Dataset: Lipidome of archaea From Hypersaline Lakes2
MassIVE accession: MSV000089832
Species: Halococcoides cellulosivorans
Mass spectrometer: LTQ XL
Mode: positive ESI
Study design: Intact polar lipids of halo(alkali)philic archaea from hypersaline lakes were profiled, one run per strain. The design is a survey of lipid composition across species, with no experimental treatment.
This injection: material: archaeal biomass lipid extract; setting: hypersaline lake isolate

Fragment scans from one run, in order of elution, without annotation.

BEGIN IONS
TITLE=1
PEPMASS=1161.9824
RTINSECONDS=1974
653.464 144
654.549 244
655.580 294
656.622 97
816.494 78
817.383 76
978.866 54
1159.236 244
1160.067 999
END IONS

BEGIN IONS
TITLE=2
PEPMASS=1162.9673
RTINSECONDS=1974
1159.968 999
1160.910 432
END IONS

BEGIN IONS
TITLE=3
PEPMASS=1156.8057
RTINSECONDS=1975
325.142 35
373.254 83
486.948 32
535.031 44
653.514 999
815.171 132
859.322 67
977.146 114
END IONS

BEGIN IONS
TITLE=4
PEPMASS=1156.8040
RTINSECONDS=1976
325.166 45
373.300 86
487.085 41
535.115 42
653.508 999
696.932 30
814.405 36
815.297 124
859.266 77
977.248 120
END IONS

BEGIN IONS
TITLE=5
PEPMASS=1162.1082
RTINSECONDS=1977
653.654 60
654.657 143
655.515 142
656.482 91
816.552 65
817.452 42
979.167 54
1158.903 120
1159.934 999
END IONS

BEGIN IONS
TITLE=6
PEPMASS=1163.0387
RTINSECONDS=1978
1159.977 999
1161.219 716
END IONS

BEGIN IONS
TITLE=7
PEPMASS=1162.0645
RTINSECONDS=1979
653.559 63
654.567 162
655.541 211
656.621 98
816.918 56
979.195 42
1159.197 326
1159.948 999
END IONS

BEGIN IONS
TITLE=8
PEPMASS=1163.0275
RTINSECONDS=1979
1159.997 999
1160.939 417
END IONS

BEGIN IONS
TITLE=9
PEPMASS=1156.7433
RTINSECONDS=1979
325.125 40
373.274 107
487.069 34
535.265 43
653.495 999
697.130 38
815.196 131
859.305 108
976.726 33
977.421 100
END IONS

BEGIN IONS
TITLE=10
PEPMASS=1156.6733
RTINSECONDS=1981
325.110 53
373.256 131
487.078 45
535.129 61
653.471 999
814.162 33
815.145 130
859.221 132
976.626 47
977.451 96
END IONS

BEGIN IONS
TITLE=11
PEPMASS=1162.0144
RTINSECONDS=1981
653.636 18
654.657 44
655.642 43
656.759 14
816.006 10
817.184 12
979.468 8
1141.316 7
1159.147 71
1159.981 207
1162.007 999
END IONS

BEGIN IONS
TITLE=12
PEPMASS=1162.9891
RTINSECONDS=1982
1159.947 999
1160.905 430
END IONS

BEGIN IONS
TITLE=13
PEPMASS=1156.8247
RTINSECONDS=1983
325.192 47
373.341 140
487.011 46
534.871 94
653.537 999
697.288 43
814.414 56
815.178 119
859.206 133
860.202 41
977.376 117
END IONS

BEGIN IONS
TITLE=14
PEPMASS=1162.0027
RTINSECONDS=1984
653.717 92
654.661 118
655.568 166
656.519 52
816.868 33
1158.878 267
1159.933 999
END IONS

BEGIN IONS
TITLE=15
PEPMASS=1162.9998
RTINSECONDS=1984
1159.929 999
1160.889 480
END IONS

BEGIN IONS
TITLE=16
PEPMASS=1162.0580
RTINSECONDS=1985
653.599 81
654.611 111
655.609 129
656.651 63
816.746 55
979.267 50
1159.107 439
1159.977 999
END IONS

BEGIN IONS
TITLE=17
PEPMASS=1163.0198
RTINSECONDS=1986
1159.991 999
1161.168 665
END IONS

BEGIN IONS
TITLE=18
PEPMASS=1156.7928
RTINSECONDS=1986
325.190 37
373.277 139
374.337 36
487.014 36
534.988 115
653.499 999
696.981 51
814.470 34
815.210 126
858.653 46
859.259 135
860.259 39
976.738 60
977.500 72
END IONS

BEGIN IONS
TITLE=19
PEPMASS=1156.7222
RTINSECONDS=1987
325.173 61
373.251 172
374.283 35
486.941 44
535.140 114
536.309 31
651.578 32
653.573 999
697.056 63
815.169 157
859.231 166
860.195 64
976.747 49
977.431 98
END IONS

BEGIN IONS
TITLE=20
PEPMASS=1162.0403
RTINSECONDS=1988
653.618 39
654.700 117
655.686 114
656.585 39
1158.953 400
1160.055 999
END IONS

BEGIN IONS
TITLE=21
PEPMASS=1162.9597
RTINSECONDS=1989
1159.972 999
1161.230 623
END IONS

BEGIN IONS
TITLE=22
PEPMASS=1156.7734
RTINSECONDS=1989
325.185 45
373.269 174
374.285 38
486.931 47
534.512 60
535.255 90
536.160 42
653.524 999
696.985 61
815.016 177
858.663 33
859.323 170
860.377 50
977.153 141
END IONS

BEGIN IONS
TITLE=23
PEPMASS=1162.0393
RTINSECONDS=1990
653.519 48
654.632 102
655.560 111
656.622 36
816.036 31
1159.041 511
1160.032 999
END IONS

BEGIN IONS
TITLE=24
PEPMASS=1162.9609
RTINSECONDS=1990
1159.968 999
1161.237 628
1162.970 522
END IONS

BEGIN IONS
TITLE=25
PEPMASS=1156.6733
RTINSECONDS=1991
325.096 72
373.238 240
374.307 55
487.044 51
534.564 68
535.258 118
536.271 30
651.629 37
653.573 999
696.676 31
697.307 73
814.463 55
815.341 125
859.178 225
860.213 97
977.209 133
END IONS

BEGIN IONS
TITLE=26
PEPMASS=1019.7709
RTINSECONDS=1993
221.114 347
265.179 719
309.195 513
341.377 914
353.273 477
385.273 999
386.387 232
397.315 672
441.302 482
485.443 634
529.608 398
573.470 341
617.558 481
623.599 224
661.376 346
705.490 394
767.479 675
768.572 232
887.931 222
931.733 536
975.845 621
976.629 348
END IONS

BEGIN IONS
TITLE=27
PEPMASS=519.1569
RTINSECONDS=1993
133.073 130
177.086 98
199.240 130
221.251 242
243.281 167
265.078 87
273.862 69
287.360 52
309.193 54
333.882 173
341.399 127
353.197 57
355.869 167
377.767 103
378.429 60
385.438 164
392.991 999
393.904 52
475.103 103
497.187 114
503.380 135
510.623 128
END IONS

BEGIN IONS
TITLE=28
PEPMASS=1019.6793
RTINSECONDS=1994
221.039 235
265.220 514
309.312 725
311.215 276
353.337 966
384.904 280
386.418 242
397.476 555
441.391 567
485.443 490
486.557 235
529.264 340
617.386 352
623.558 326
705.622 310
767.580 485
825.556 375
931.639 621
932.618 490
975.714 999
976.796 238
1001.736 275
END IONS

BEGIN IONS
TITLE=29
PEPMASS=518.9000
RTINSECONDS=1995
133.165 139
177.149 123
199.201 118
221.230 247
229.745 135
243.258 165
265.237 102
273.789 85
309.267 72
333.882 130
341.350 149
353.281 60
355.764 175
377.882 143
384.298 893
385.158 320
392.955 999
399.681 50
475.063 118
496.904 63
503.385 134
510.400 101
END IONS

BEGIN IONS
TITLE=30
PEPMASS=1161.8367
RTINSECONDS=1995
653.584 52
654.616 154
655.575 121
656.635 37
1158.967 725
1159.963 999
END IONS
